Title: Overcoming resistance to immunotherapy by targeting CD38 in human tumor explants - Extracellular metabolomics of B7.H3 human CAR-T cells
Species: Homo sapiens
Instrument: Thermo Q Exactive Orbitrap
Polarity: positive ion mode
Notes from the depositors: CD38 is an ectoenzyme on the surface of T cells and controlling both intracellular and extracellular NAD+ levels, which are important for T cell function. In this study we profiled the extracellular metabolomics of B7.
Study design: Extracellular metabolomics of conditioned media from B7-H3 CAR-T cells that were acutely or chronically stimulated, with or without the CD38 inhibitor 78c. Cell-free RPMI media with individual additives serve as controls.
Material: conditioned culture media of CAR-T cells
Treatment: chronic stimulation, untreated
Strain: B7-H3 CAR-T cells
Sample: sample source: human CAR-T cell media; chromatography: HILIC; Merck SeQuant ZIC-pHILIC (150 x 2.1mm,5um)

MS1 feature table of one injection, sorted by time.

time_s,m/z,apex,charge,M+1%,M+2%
1093,160.895,3.5e5,-,-,-
1094,216.868,2.2e6,-,-,-
1094,298.814,2.1e6,-,-,-
1094,128.071,1.8e6,-,-,-
1094,130.159,1.8e6,-,-,-
1094,338.806,1.6e6,-,-,-
1094,300.812,5.9e5,-,-,-
1095,218.866,4.7e5,-,-,-
1095,340.804,4.1e5,-,-,-
1101,250.051,2.8e6,1,8,7
1102,210.089,4.9e5,1,13,-
1106,146.926,9.8e5,-,-,-
1107,234.918,2.2e6,-,-,-
1107,274.910,1.5e6,-,-,-
1107,340.882,7.3e5,-,-,-
1111,360.170,1.2e6,2,31,-
1118,544.247,5.2e5,-,-,-
1118,144.982,4.5e5,-,-,-
1118,171.149,3.8e5,-,-,-
1118,146.154,3.4e5,-,-,-
1120,126.055,6.6e5,1,8,-
1124,168.946,1.2e6,-,-,-
1131,88.076,9.6e5,-,-,-
1131,74.097,5.1e5,-,-,-
1132,340.882,5.9e5,-,-,-
1132,380.875,3.6e5,-,-,-
1137,344.146,4.9e5,-,-,-
1138,83.060,2.8e6,-,-,-
1138,88.076,1.4e6,-,-,-
1138,74.097,9.9e5,-,-,-
1138,81.045,3.9e5,-,-,-
1138,74.060,3.7e5,-,-,-
1141,130.159,3.0e6,1,9,-
1141,290.123,2.2e6,1,14,-
1141,202.217,1.4e6,1,11,-
1141,272.113,8.3e5,1,15,-
1141,202.180,6.6e5,-,-,-
1141,158.154,6.1e5,-,-,-
1141,116.071,5.4e5,-,-,-
1141,194.115,5.0e5,-,-,-
1141,119.090,3.9e5,-,-,-
1144,327.651,4.1e5,-,-,-
1145,263.146,3.6e6,-,-,-
1151,158.093,4.6e5,-,-,-
1153,685.282,1.7e6,1,28,9
1153,176.092,1.2e6,1,9,-
1153,228.196,5.6e5,-,-,-
1153,510.198,4.2e5,-,-,-
1160,234.077,2.4e6,-,-,-
1160,600.284,1.0e6,-,-,-
1160,448.689,5.6e5,1,21,-
1160,337.172,4.5e5,-,-,-
1160,406.190,3.7e5,2,37,-
1160,392.288,3.4e5,-,-,-
1162,194.085,6.2e5,-,-,-
1162,132.066,5.0e5,-,-,-
1163,162.076,9.0e5,-,-,-
1168,234.918,3.7e6,-,-,-
1168,274.910,3.6e6,-,-,-
1168,128.071,3.4e6,1,5,-
1168,340.882,2.1e6,-,-,-
1168,380.875,1.2e6,-,-,-
1168,126.055,9.8e5,-,-,-
1168,446.847,8.9e5,-,-,-
1168,402.883,4.2e5,-,-,-
1168,200.201,4.2e5,-,-,-
1168,318.900,3.8e5,-,-,-
1168,424.865,3.8e5,-,-,-
1168,396.849,3.5e5,-,-,-
1168,208.939,3.4e5,-,-,-
1172,171.113,3.4e6,-,-,-
1172,222.108,2.4e6,1,7,-
1172,114.091,1.7e6,-,-,-
1172,239.139,1.6e6,-,-,-
1172,152.047,7.6e5,-,-,-
1172,125.071,6.1e5,-,-,-
1172,109.101,4.4e5,-,-,-
1172,130.098,3.7e5,-,-,-
1172,149.071,3.6e5,-,-,-
1172,110.060,3.5e5,-,-,-
1174,88.076,1.3e6,-,-,-
1174,104.071,1.2e6,1,5,-
1177,98.071,5.1e5,-,-,-
1180,123.040,2.1e6,-,-,-
1180,85.076,5.2e5,-,-,-
1180,141.051,4.1e5,-,-,-
1180,122.006,3.8e5,-,-,-
1180,130.050,3.4e5,-,-,-
1183,126.055,8.1e5,-,-,-
1184,186.944,3.8e5,-,-,-
1187,391.284,1.2e6,-,-,-
1187,119.040,5.3e5,-,-,-
1189,300.645,2.7e6,2,26,-
1189,143.040,1.8e6,-,-,-
1189,164.067,9.4e5,1,11,14
1189,296.926,3.8e5,-,-,-
1190,171.113,3.2e6,-,-,-
1190,172.133,2.6e6,-,-,-
1190,156.077,1.6e6,1,7,-
1190,222.128,8.7e5,1,8,-
1190,214.091,8.1e5,-,-,-
1190,149.023,7.8e5,-,-,-
1190,144.066,7.2e5,-,-,-
1190,190.108,5.5e5,-,-,-
1190,197.017,5.1e5,-,-,-
1190,168.138,5.0e5,-,-,-
1190,194.118,4.6e5,-,-,-
1190,128.107,4.0e5,-,-,-
1190,155.107,3.8e5,-,-,-
1197,124.087,2.6e6,-,-,-
1197,98.071,1.2e6,-,-,-
